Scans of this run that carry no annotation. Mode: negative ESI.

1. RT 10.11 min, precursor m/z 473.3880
-----
- 219.0867 | 0.389
- 473.3862 | 1.000
-----

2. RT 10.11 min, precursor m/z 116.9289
-----
- 100.9261 | 0.347
- 116.9285 | 1.000
-----

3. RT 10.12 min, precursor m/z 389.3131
-----
- 329.2895 | 1.000
- 330.2921 | 0.263
- 331.2842 | 0.149
- 345.2719 | 0.195
-----

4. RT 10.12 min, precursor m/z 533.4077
-----
- 126.9056 | 0.044
- 219.0897 | 0.025
- 457.3535 | 0.022
- 473.3863 | 1.000
- 474.3887 | 0.369
- 475.3835 | 0.085
-----

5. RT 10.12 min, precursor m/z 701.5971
-----
- 126.9037 | 0.045
- 228.8332 | 0.026
- 312.2909 | 0.151
- 496.2843 | 0.055
- 497.2833 | 0.029
- 516.2893 | 0.027
- 517.2900 | 0.029
- 641.5746 | 1.000
- 642.5758 | 0.427
- 643.5781 | 0.131
-----

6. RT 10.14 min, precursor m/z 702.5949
-----
- 116.9275 | 0.022
- 126.9054 | 0.068
- 312.2928 | 0.101
- 313.2914 | 0.032
- 641.5735 | 1.000
- 642.5761 | 0.478
- 643.5787 | 0.116
- 644.5795 | 0.055
- 656.4769 | 0.028
-----

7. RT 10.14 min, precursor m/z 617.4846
-----
- 127.0396 | 0.156
- 284.2691 | 0.109
- 363.1856 | 1.000
- 364.1876 | 0.218
- 365.1832 | 0.091
- 531.3749 | 0.649
- 531.4094 | 0.140
- 532.3742 | 0.196
- 533.3799 | 0.120
- 601.4490 | 0.509
- 602.4498 | 0.247
- 603.4531 | 0.218
- 604.3629 | 0.089
- 617.4755 | 0.242
-----

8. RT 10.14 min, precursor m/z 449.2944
-----
- 363.1844 | 1.000
- 364.1875 | 0.352
- 365.1862 | 0.148
- 381.1995 | 0.137
- 405.2840 | 0.212
- 433.2621 | 0.608
- 434.2552 | 0.201
-----

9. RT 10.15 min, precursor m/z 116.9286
-----
- 100.9263 | 0.299
- 116.9285 | 1.000
-----

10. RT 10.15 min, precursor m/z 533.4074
-----
- 126.9039 | 0.056
- 457.3551 | 0.032
- 473.3857 | 1.000
- 474.1673 | 0.015
- 474.3875 | 0.351
- 475.3855 | 0.076
-----

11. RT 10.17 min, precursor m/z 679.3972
-----
- 126.9057 | 1.000
- 679.3948 | 0.558
-----

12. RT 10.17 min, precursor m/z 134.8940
-----
- 134.8955 | 1.000
-----

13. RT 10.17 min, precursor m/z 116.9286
-----
- 100.9271 | 0.612
- 116.9278 | 1.000
-----

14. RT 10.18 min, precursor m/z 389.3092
-----
- 233.1163 | 0.330
- 329.2919 | 0.739
- 330.2962 | 1.000
- 372.2564 | 0.322
- 389.3091 | 0.461
-----

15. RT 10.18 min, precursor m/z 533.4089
-----
- 126.9063 | 0.034
- 387.2761 | 0.017
- 457.3604 | 0.014
- 471.3870 | 0.018
- 473.3851 | 1.000
- 474.3285 | 0.014
- 474.3867 | 0.334
- 475.3815 | 0.077
-----

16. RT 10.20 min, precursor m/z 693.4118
-----
- 126.9041 | 0.324
- 172.8407 | 0.226
- 201.1116 | 0.128
- 218.8340 | 0.162
- 323.1839 | 0.196
- 553.3518 | 0.142
- 693.4074 | 1.000
-----

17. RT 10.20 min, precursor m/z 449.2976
-----
- 363.1839 | 1.000
- 364.1867 | 0.151
- 365.1805 | 0.076
- 433.2624 | 0.307
- 434.2650 | 0.301
- 435.2606 | 0.094
-----

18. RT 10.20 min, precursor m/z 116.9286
-----
- 100.9264 | 0.414
- 116.9288 | 1.000
-----

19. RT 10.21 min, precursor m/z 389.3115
-----
- 154.0333 | 0.398
- 221.1557 | 0.293
- 329.2895 | 1.000
- 330.3024 | 0.293
-----

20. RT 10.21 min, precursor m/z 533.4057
-----
- 126.9039 | 0.083
- 385.3624 | 0.019
- 387.2820 | 0.018
- 439.5121 | 0.017
- 471.3551 | 0.016
- 473.2278 | 0.021
- 473.3852 | 1.000
- 474.3875 | 0.419
- 475.3896 | 0.099
-----

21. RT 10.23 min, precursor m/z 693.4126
-----
- 126.9053 | 0.305
- 645.5726 | 0.147
- 693.4179 | 1.000
-----

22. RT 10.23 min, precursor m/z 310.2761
-----
- 309.2802 | 1.000
- 310.2834 | 0.507
-----

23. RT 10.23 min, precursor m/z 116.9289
-----
- 100.9254 | 0.245
- 116.9284 | 1.000
-----

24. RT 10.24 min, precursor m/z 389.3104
-----
- 329.2892 | 1.000
- 389.3092 | 0.600
-----

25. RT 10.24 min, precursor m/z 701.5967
-----
- 116.9314 | 0.020
- 126.9040 | 0.033
- 192.0628 | 0.021
- 251.7522 | 0.026
- 312.2922 | 0.112
- 313.2944 | 0.053
- 476.2670 | 0.024
- 496.2837 | 0.041
- 516.2949 | 0.032
- 556.2433 | 0.025
- 641.5751 | 1.000
- 642.2305 | 0.023
- 642.5766 | 0.521
- 643.5761 | 0.150
- 644.1154 | 0.028
- 699.4210 | 0.037
-----

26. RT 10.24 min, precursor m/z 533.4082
-----
- 126.9061 | 0.041
- 219.0861 | 0.018
- 387.2697 | 0.015
- 473.3856 | 1.000
- 473.4170 | 0.021
- 474.3860 | 0.311
- 475.3898 | 0.062
-----

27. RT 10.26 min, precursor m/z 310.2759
-----
- 309.2674 | 0.442
- 309.2792 | 0.847
- 310.2638 | 0.331
- 310.2775 | 1.000
-----

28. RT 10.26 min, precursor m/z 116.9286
-----
- 100.9264 | 0.343
- 116.9285 | 1.000
-----

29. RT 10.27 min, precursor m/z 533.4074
-----
- 126.9050 | 0.022
- 185.0614 | 0.012
- 219.0908 | 0.011
- 473.3457 | 0.012
- 473.3842 | 1.000
- 474.3875 | 0.337
- 475.3860 | 0.107
-----

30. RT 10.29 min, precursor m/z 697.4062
-----
- 126.9052 | 0.400
- 206.0388 | 0.146
- 235.0740 | 0.136
- 236.0569 | 0.403
- 237.0579 | 0.200
- 312.2915 | 0.176
- 461.3174 | 0.125
- 469.8647 | 0.217
- 621.3912 | 0.159
- 622.3981 | 0.125
- 653.4169 | 0.156
- 697.4058 | 1.000
-----

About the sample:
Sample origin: Asparagopsis taxiformis
Instrument: Bruker timsTOF
Time: Winter
Sampling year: 2022
Material: gametophyte thalli
Run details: fractiontype: B'; month: 12
Project: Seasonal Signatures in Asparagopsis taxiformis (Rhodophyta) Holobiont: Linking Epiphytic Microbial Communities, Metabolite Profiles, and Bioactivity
